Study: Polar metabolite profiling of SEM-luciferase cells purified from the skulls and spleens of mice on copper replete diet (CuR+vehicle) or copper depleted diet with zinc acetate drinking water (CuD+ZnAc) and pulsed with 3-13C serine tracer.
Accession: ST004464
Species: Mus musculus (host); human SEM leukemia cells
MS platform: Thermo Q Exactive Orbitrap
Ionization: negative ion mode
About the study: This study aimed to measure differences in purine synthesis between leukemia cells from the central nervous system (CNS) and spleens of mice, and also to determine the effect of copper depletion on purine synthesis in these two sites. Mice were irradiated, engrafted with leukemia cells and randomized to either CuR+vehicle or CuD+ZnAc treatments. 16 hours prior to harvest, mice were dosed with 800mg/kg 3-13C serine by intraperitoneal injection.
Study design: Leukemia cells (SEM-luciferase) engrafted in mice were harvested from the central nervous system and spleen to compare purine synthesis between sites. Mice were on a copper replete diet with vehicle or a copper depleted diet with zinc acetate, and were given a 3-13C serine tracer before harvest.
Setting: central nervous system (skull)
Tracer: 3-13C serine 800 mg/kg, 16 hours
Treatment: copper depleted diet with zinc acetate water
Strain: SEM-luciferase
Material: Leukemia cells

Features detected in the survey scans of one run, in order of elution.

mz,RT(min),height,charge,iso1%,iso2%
114.936,0.36,2.3e5,-,-,-
125.900,0.38,2.6e5,-,-,-
125.900,0.49,2.2e5,-,-,-
128.036,0.53,2.6e6,-,-,-
157.052,0.55,1.7e5,-,-,-
163.063,0.59,4.2e5,-,-,-
145.052,0.59,2.8e5,-,-,-
122.036,0.59,2.3e5,-,-,-
118.041,0.59,2.1e5,-,-,-
189.078,0.59,1.9e5,-,-,-
107.036,0.61,5.4e5,-,-,-
114.936,0.63,2.0e5,-,-,-
334.897,0.65,2.4e5,-,-,-
114.936,0.73,2.2e5,-,-,-
145.052,0.75,3.5e5,-,-,-
140.978,0.81,3.3e5,-,-,-
294.904,0.83,2.1e5,-,-,-
106.041,0.84,3.1e6,1,6,-
132.057,0.84,1.6e6,-,-,-
107.036,0.84,1.5e6,-,-,-
148.052,0.84,9.2e5,-,-,-
163.063,0.84,8.8e5,-,-,-
121.052,0.84,7.7e5,-,-,-
145.052,0.84,7.5e5,-,-,-
171.068,0.84,7.3e5,-,-,-
136.052,0.84,6.4e5,-,-,-
134.036,0.84,5.8e5,-,-,-
175.063,0.84,5.7e5,-,-,-
122.036,0.84,5.4e5,-,-,-
159.068,0.84,5.0e5,-,-,-
133.052,0.84,4.8e5,-,-,-
118.041,0.84,4.7e5,-,-,-
157.052,0.84,4.6e5,-,-,-
177.079,0.84,3.7e5,-,-,-
189.079,0.84,3.6e5,-,-,-
202.074,0.84,3.6e5,-,-,-
130.041,0.84,3.5e5,-,-,-
147.068,0.84,3.4e5,-,-,-
187.062,0.84,3.4e5,-,-,-
162.068,0.84,3.1e5,-,-,-
216.089,0.84,2.9e5,-,-,-
198.079,0.84,2.9e5,-,-,-
150.068,0.84,2.9e5,-,-,-
108.020,0.84,2.8e5,-,-,-
214.074,0.84,2.7e5,-,-,-
161.047,0.84,2.5e5,-,-,-
200.094,0.84,2.3e5,-,-,-
172.063,0.84,2.3e5,-,-,-
228.090,0.84,2.0e5,-,-,-
225.090,0.84,1.9e5,-,-,-
232.925,0.84,1.9e5,-,-,-
205.073,0.84,1.9e5,-,-,-
152.047,0.84,1.8e5,-,-,-
178.063,0.84,1.8e5,-,-,-
212.094,0.84,1.7e5,-,-,-
241.085,0.84,1.6e5,-,-,-
133.041,0.84,1.6e5,-,-,-
164.047,0.84,1.5e5,-,-,-
125.900,0.86,1.9e5,-,-,-
365.996,0.90,1.7e5,-,-,-
125.900,0.98,1.9e5,-,-,-
114.936,1.02,2.5e5,-,-,-
132.057,1.06,1.1e6,-,-,-
107.037,1.06,1.0e6,-,-,-
148.052,1.06,7.0e5,-,-,-
163.063,1.06,6.5e5,-,-,-
121.052,1.06,6.0e5,-,-,-
134.036,1.06,4.1e5,-,-,-
164.047,1.06,1.6e5,-,-,-
128.036,1.10,2.6e6,-,-,-
125.900,1.18,1.9e5,-,-,-
107.036,1.25,3.9e6,-,-,-
132.057,1.25,3.5e6,1,7,-
163.063,1.25,2.1e6,-,-,-
109.041,1.25,2.1e6,-,-,-
145.052,1.25,2.1e6,-,-,-
148.052,1.25,1.8e6,-,-,-
121.052,1.25,1.7e6,-,-,-
171.068,1.25,1.6e6,-,-,-
134.036,1.25,1.3e6,-,-,-
175.063,1.25,1.3e6,-,-,-
136.052,1.25,1.2e6,-,-,-
159.068,1.25,1.2e6,-,-,-
162.960,1.25,1.2e6,-,-,-
122.968,1.25,1.2e6,-,-,-
172.958,1.25,1.1e6,-,-,-
122.036,1.25,1.1e6,-,-,-
131.037,1.25,1.0e6,-,-,-
133.052,1.25,1.0e6,-,-,-
157.052,1.25,9.6e5,-,-,-
118.041,1.25,8.4e5,-,-,-
202.074,1.25,7.3e5,-,-,-
177.079,1.25,7.3e5,-,-,-
189.079,1.25,7.3e5,-,-,-
198.079,1.25,7.2e5,-,-,-
228.932,1.25,7.2e5,-,-,-
150.068,1.25,6.9e5,-,-,-
130.041,1.25,6.7e5,-,-,-
162.068,1.25,6.6e5,-,-,-
120.057,1.25,6.5e5,-,-,-
